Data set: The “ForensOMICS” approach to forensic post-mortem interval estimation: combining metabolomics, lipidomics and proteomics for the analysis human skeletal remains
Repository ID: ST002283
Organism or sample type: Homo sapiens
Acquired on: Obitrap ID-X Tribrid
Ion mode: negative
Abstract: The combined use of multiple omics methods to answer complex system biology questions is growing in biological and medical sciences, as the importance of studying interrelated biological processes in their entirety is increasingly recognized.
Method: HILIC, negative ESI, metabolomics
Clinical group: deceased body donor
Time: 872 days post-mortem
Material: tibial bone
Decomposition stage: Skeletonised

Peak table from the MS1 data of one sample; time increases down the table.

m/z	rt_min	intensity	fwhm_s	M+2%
540.329	2.41	8.1e4	4	-
458.329	2.41	7.9e4	10	-
575.391	2.41	6.8e4	6	-
584.429	2.41	6.6e4	7	-
654.494	2.42	2.7e5	14	-
616.431	2.42	2.4e5	4	71
574.453	2.42	2.1e5	17	-
445.328	2.42	1.9e5	6	-
387.143	2.42	1.9e5	5	-
383.211	2.42	1.6e5	3	-
399.310	2.42	1.3e5	11	-
420.347	2.42	1.1e5	10	-
548.466	2.42	1.1e5	8	-
731.438	2.42	1.0e5	17	-
538.445	2.43	3.3e5	10	-
570.450	2.43	3.1e5	7	-
418.307	2.43	3.1e5	5	-
573.391	2.43	2.0e5	4	-
483.330	2.43	1.9e5	21	-
435.309	2.43	1.5e5	14	-
669.547	2.43	1.4e5	9	-
679.509	2.43	1.4e5	6	-
519.367	2.43	1.4e5	14	-
493.068	2.43	1.3e5	10	-
730.436	2.43	1.1e5	20	-
523.362	2.43	1.0e5	17	-
491.336	2.43	9.2e4	5	-
378.306	2.43	8.6e4	4	-
494.068	2.43	8.1e4	7	-
446.904	2.43	7.7e4	3	-
385.208	2.43	7.1e4	3	-
496.399	2.43	6.3e4	10	-
444.324	2.43	6.1e4	2	-
466.352	2.44	3.3e5	7	-
404.290	2.44	2.6e5	8	-
493.400	2.44	2.3e5	5	-
602.368	2.44	2.0e5	5	-
468.339	2.44	1.9e5	13	-
757.599	2.44	1.8e5	5	-
444.277	2.44	1.8e5	5	-
536.430	2.44	1.4e5	11	-
677.551	2.44	1.1e5	5	-
439.283	2.44	1.1e5	9	-
394.305	2.44	1.0e5	5	-
698.572	2.44	1.0e5	5	-
740.621	2.44	1.0e5	6	-
493.313	2.44	1.0e5	6	-
534.379	2.44	9.8e4	9	-
510.415	2.44	9.5e4	10	-
453.319	2.44	9.2e4	5	-
805.621	2.44	9.1e4	20	-
565.409	2.44	7.3e4	6	-
707.545	2.45	2.8e5	5	-
450.357	2.45	2.5e5	7	-
686.571	2.45	1.8e5	3	-
438.357	2.45	1.6e5	3	-
541.399	2.45	1.4e5	5	-
433.189	2.45	1.3e5	6	-
534.414	2.45	1.2e5	19	-
642.446	2.45	1.2e5	11	-
499.326	2.45	1.0e5	17	-
569.164	2.45	9.2e4	4	-
533.383	2.45	7.7e4	12	-
439.206	2.46	2.9e5	5	-
415.341	2.46	2.7e5	5	-
670.576	2.46	1.9e5	3	-
506.383	2.46	1.8e5	6	-
648.446	2.46	1.7e5	8	-
629.452	2.46	1.5e5	5	-
447.346	2.46	1.5e5	10	-
385.331	2.46	1.4e5	6	-
568.433	2.46	1.4e5	11	-
659.485	2.46	1.3e5	3	-
411.346	2.46	1.2e5	13	-
382.330	2.46	1.2e5	8	-
411.322	2.46	1.1e5	6	-
372.274	2.46	1.1e5	6	-
693.455	2.46	1.1e5	11	-
673.428	2.46	9.7e4	15	-
537.339	2.46	7.6e4	6	-
586.445	2.46	7.5e4	5	-
594.438	2.46	7.3e4	11	-
764.573	2.46	6.9e4	6	-
452.276	2.47	2.9e5	7	-
592.492	2.47	2.7e5	10	-
471.358	2.47	2.7e5	8	-
557.455	2.47	2.6e5	3	-
674.461	2.47	2.2e5	12	-
485.346	2.47	2.0e5	9	-
693.492	2.47	1.6e5	11	-
454.359	2.47	1.5e5	9	-
423.322	2.47	1.5e5	2	-
368.287	2.47	1.5e5	7	-
614.502	2.47	1.4e5	19	-
665.462	2.47	1.3e5	8	-
783.615	2.47	1.2e5	9	-
641.374	2.47	1.2e5	17	-
663.499	2.47	1.1e5	3	-
501.176	2.47	1.0e5	4	-
608.415	2.47	1.0e5	5	-
869.687	2.47	9.5e4	19	-
505.209	2.47	9.2e4	5	-
673.389	2.47	9.1e4	14	-
739.589	2.47	9.0e4	4	-
465.375	2.47	8.8e4	6	-
564.390	2.47	8.3e4	9	-
660.453	2.47	8.1e4	9	-
741.625	2.47	6.6e4	5	-
450.330	2.47	6.3e4	5	-
421.278	2.47	6.3e4	4	-
458.293	2.47	5.2e4	2	-
440.309	2.48	1.9e5	6	-
478.292	2.48	1.6e5	8	-
452.921	2.48	1.6e5	21	-
432.346	2.48	1.2e5	9	-
649.428	2.48	1.1e5	8	-
639.516	2.48	1.1e5	6	-
924.719	2.48	1.0e5	18	-
761.557	2.48	7.2e4	8	-
495.330	2.48	6.9e4	5	-
448.341	2.49	3.0e5	6	-
562.248	2.49	2.3e5	5	-
577.501	2.49	1.7e5	10	-
451.312	2.49	1.3e5	22	-
476.334	2.49	1.2e5	7	-
610.374	2.49	1.1e5	9	-
372.115	2.49	1.1e5	5	-
451.378	2.49	9.8e4	9	-
370.242	2.49	7.2e4	5	-
690.461	2.49	6.7e4	6	-
604.456	2.50	2.9e5	12	-
481.388	2.50	2.6e5	6	-
398.289	2.50	2.0e5	6	-
497.346	2.50	1.4e5	18	-
666.463	2.50	7.2e4	5	-
566.347	2.50	6.6e4	6	-
514.298	2.51	2.4e5	4	-
455.336	2.51	2.3e5	10	-
464.373	2.51	2.3e5	6	-
585.490	2.51	2.3e5	6	-
443.336	2.51	2.2e5	10	-
410.362	2.51	2.2e5	5	-
775.607	2.51	2.1e5	6	-
465.222	2.51	1.6e5	5	-
615.428	2.51	1.3e5	6	-
690.528	2.51	1.2e5	16	-
422.326	2.51	1.2e5	5	-
508.399	2.51	1.1e5	13	-
381.275	2.51	1.1e5	5	-
550.411	2.51	1.1e5	25	-
490.389	2.51	1.1e5	9	-
429.172	2.51	1.1e5	4	-
562.446	2.51	1.0e5	18	-
475.155	2.51	1.0e5	6	-
524.396	2.51	8.8e4	9	-
389.304	2.51	8.6e4	5	-
403.251	2.51	8.6e4	4	-
552.389	2.51	8.4e4	12	-
711.556	2.51	7.9e4	5	-
616.350	2.52	3.3e5	24	-
620.451	2.52	3.3e5	13	-
481.352	2.52	2.6e5	11	-
489.357	2.52	1.2e5	12	-
541.318	2.52	1.0e5	5	-
656.508	2.52	9.6e4	5	-
395.255	2.52	9.3e4	5	-
587.476	2.52	8.0e4	4	-
569.335	2.53	3.1e5	14	-
403.287	2.53	2.9e5	16	-
507.367	2.53	2.5e5	7	-
630.472	2.53	2.0e5	9	-
437.338	2.53	1.8e5	3	-
478.388	2.53	1.8e5	7	-
647.450	2.53	1.7e5	14	-
523.399	2.53	1.5e5	17	-
477.156	2.53	1.5e5	6	-
636.445	2.53	1.4e5	9	-
645.436	2.53	1.3e5	5	-
434.362	2.53	1.3e5	11	-
474.321	2.53	1.2e5	4	-
729.452	2.53	1.2e5	9	-
607.537	2.53	1.2e5	4	-
525.414	2.53	1.1e5	26	-
459.294	2.53	1.0e5	5	-
422.110	2.53	9.1e4	19	-
513.378	2.53	9.1e4	6	-
365.223	2.53	8.8e4	2	-
501.357	2.53	8.7e4	3	-
710.557	2.53	7.5e4	12	-
512.176	2.53	7.0e4	5	-
427.316	2.53	6.9e4	5	-
421.271	2.53	6.2e4	6	-
700.480	2.54	2.6e5	9	-
588.431	2.54	2.5e5	17	-
632.457	2.54	2.4e5	14	-
455.248	2.54	2.4e5	9	-
552.427	2.54	2.0e5	8	-
549.414	2.54	1.9e5	11	-
495.367	2.54	1.7e5	16	-
650.499	2.54	1.4e5	14	-
713.573	2.54	1.3e5	5	-
422.289	2.54	1.2e5	6	-
550.446	2.54	1.0e5	8	-
689.515	2.54	1.0e5	4	-
574.410	2.54	7.9e4	9	-
403.320	2.54	7.8e4	11	-
699.441	2.54	7.4e4	6	-
521.383	2.54	7.0e4	8	-
672.481	2.54	6.9e4	4	-
462.357	2.54	6.5e4	6	-
676.480	2.54	6.5e4	3	-
661.464	2.55	3.0e5	10	-
691.534	2.55	2.8e5	13	-
561.414	2.55	2.5e5	17	-
847.461	2.55	2.0e5	5	-
923.715	2.55	1.9e5	17	-
646.467	2.55	1.9e5	11	-
416.315	2.55	1.7e5	4	-
525.377	2.55	1.6e5	7	-
606.406	2.55	1.4e5	15	-
578.405	2.55	1.4e5	11	-
477.357	2.55	1.3e5	12	-
691.476	2.55	1.3e5	12	-
653.462	2.55	1.1e5	9	-
474.156	2.55	7.4e4	12	-
469.127	2.55	6.4e4	9	-
675.443	2.56	3.2e5	12	-
507.329	2.56	2.5e5	8	-
384.933	2.56	2.1e5	18	-
641.462	2.56	2.1e5	13	-
845.460	2.56	2.1e5	4	-
617.352	2.56	1.9e5	16	-
844.461	2.56	1.7e5	5	-
705.541	2.56	1.6e5	6	-
375.255	2.56	1.6e5	6	-
597.435	2.56	1.5e5	15	-
841.461	2.56	1.4e5	4	-
391.320	2.56	1.3e5	8	-
426.365	2.56	1.2e5	15	-
501.319	2.56	1.2e5	5	-
689.461	2.56	1.1e5	16	-
700.622	2.56	1.0e5	2	-
585.414	2.56	9.6e4	23	-
663.445	2.56	8.9e4	15	-
639.501	2.57	3.3e5	3	-
725.592	2.57	3.0e5	4	-
415.206	2.57	2.8e5	5	-
683.545	2.57	2.0e5	6	-
355.284	2.57	2.0e5	6	-
846.461	2.57	1.9e5	4	-
492.277	2.57	1.8e5	3	-
397.087	2.57	1.6e5	12	-
574.482	2.57	1.4e5	13	-
356.279	2.57	1.4e5	5	-
395.290	2.57	1.4e5	6	-
765.605	2.57	1.4e5	5	-
642.394	2.57	1.3e5	5	-
412.305	2.57	1.1e5	6	-
370.295	2.57	1.1e5	12	-
578.368	2.57	9.7e4	6	-
483.193	2.57	9.4e4	4	-
471.157	2.57	8.1e4	7	-
479.390	2.57	8.1e4	6	-
651.446	2.57	8.0e4	11	-
528.290	2.57	7.4e4	11	-
897.495	2.57	7.2e4	9	-
673.542	2.57	7.2e4	6	-
409.189	2.58	1.6e5	6	-
849.463	2.58	9.6e4	5	-
427.161	2.58	8.7e4	7	-
463.377	2.58	7.1e4	11	-
605.401	2.59	3.3e5	16	-
504.404	2.59	1.8e5	6	-
649.432	2.59	1.2e5	7	-
658.474	2.59	1.1e5	18	-
648.591	2.59	1.1e5	4	-
450.329	2.59	9.6e4	5	-
447.062	2.59	9.3e4	6	-
843.460	2.59	8.7e4	6	-
396.347	2.59	7.7e4	17	-
848.464	2.59	7.7e4	5	-
743.431	2.59	7.6e4	6	-
570.479	2.59	7.2e4	5	-
678.498	2.59	7.1e4	6	-
368.279	2.59	3.2e5	6	-
429.357	2.59	1.4e5	6	-
477.176	2.59	1.1e5	6	-
665.516	2.59	1.0e5	9	-
661.397	2.59	8.6e4	10	-
565.466	2.59	7.5e4	6	-
389.305	2.59	6.2e4	3	-
692.541	2.60	2.0e5	13	-
453.332	2.60	1.9e5	6	-
430.331	2.60	1.8e5	6	-
398.130	2.60	1.5e5	8	-
511.174	2.60	1.5e5	12	-
706.560	2.60	1.4e5	14	-
494.358	2.60	1.4e5	11	-
492.404	2.60	1.4e5	6	-
632.486	2.60	1.3e5	11	-
631.419	2.60	1.3e5	7	-
553.370	2.60	1.1e5	10	-
546.312	2.60	7.5e4	7	-
720.542	2.60	6.9e4	6	-
735.538	2.60	6.3e4	5	-
455.373	2.60	6.1e4	5	-
651.481	2.61	3.0e5	9	-
500.366	2.61	3.0e5	7	-
369.299	2.61	3.0e5	5	-
555.424	2.61	2.8e5	15	-
439.377	2.61	2.4e5	9	-
648.483	2.61	2.4e5	9	-
367.320	2.61	2.1e5	16	-
377.162	2.61	1.8e5	9	-
527.288	2.61	1.6e5	13	-
466.388	2.61	1.5e5	10	-
421.169	2.61	1.5e5	4	-
620.493	2.61	1.5e5	9	-
695.507	2.61	1.5e5	12	-
456.346	2.61	1.2e5	5	-
361.250	2.61	1.2e5	5	-
444.310	2.61	1.2e5	3	-
457.351	2.61	1.2e5	12	-
722.556	2.61	1.0e5	16	-
704.545	2.61	8.9e4	11	-
549.451	2.61	7.9e4	9	-
600.426	2.61	7.8e4	11	-
432.347	2.61	7.7e4	2	-
484.334	2.61	7.0e4	8	-
363.248	2.61	6.2e4	5	-
667.477	2.62	2.6e5	7	-
355.263	2.62	2.0e5	3	-
578.442	2.62	1.7e5	16	-
419.172	2.62	1.6e5	5	-
634.503	2.62	1.6e5	6	-
619.491	2.62	1.5e5	15	-
569.476	2.62	1.2e5	5	-
417.335	2.62	1.1e5	7	-
705.375	2.62	7.9e4	3	-
805.620	2.62	7.8e4	9	-
566.406	2.62	6.9e4	11	-
613.445	2.63	2.3e5	9	-
677.496	2.63	1.4e5	11	-
531.329	2.63	1.3e5	6	-
678.530	2.63	1.2e5	9	-
452.409	2.63	1.2e5	5	-
398.304	2.63	1.2e5	5	-
416.300	2.63	1.1e5	4	-
536.235	2.63	1.1e5	4	-
369.336	2.63	1.1e5	5	-
515.372	2.63	9.8e4	6	-
416.177	2.63	8.6e4	4	-
390.890	2.63	8.6e4	7	-
521.080	2.63	8.5e4	3	-
517.387	2.63	8.0e4	13	-
648.393	2.63	6.8e4	4	-
622.505	2.63	6.7e4	4	-
532.399	2.63	6.5e4	5	-
893.672	2.63	5.9e4	4	-
576.388	2.63	4.9e4	6	-
494.150	2.63	4.6e4	10	-
427.341	2.64	2.1e5	9	-
795.615	2.64	2.0e5	5	-
463.302	2.64	1.3e5	6	-
580.365	2.64	9.8e4	5	-
740.543	2.64	8.4e4	5	-
724.571	2.64	8.2e4	4	-
383.298	2.64	8.1e4	4	-
608.418	2.64	8.0e4	12	-
571.455	2.64	7.4e4	7	-
586.445	2.64	7.0e4	6	-
639.410	2.64	6.5e4	6	-
552.365	2.65	2.3e5	6	-
386.289	2.65	2.3e5	5	-
391.155	2.65	1.4e5	5	-
362.245	2.65	1.4e5	6	-
653.496	2.65	1.2e5	8	-
518.419	2.65	8.3e4	9	-
462.297	2.65	8.1e4	9	-
397.294	2.65	6.5e4	5	-
451.325	2.66	2.3e5	4	-
476.303	2.66	2.2e5	5	-
389.245	2.66	1.2e5	4	-
414.180	2.66	1.2e5	4	-
439.282	2.66	1.2e5	6	-
547.472	2.66	9.1e4	3	-
420.277	2.66	7.3e4	3	-
693.546	2.66	6.2e4	2	-
576.427	2.66	6.2e4	5	-
450.357	2.66	6.1e4	5	-
496.405	2.66	5.6e4	8	-
389.264	2.66	5.4e4	5	-
684.422	2.66	5.3e4	6	-
415.341	2.67	2.8e5	5	-
382.295	2.67	2.3e5	5	-
376.260	2.67	8.1e4	4	-
751.607	2.67	7.4e4	7	-
490.298	2.67	7.0e4	6	-
642.446	2.67	5.9e4	5	-
573.391	2.68	2.6e5	5	-
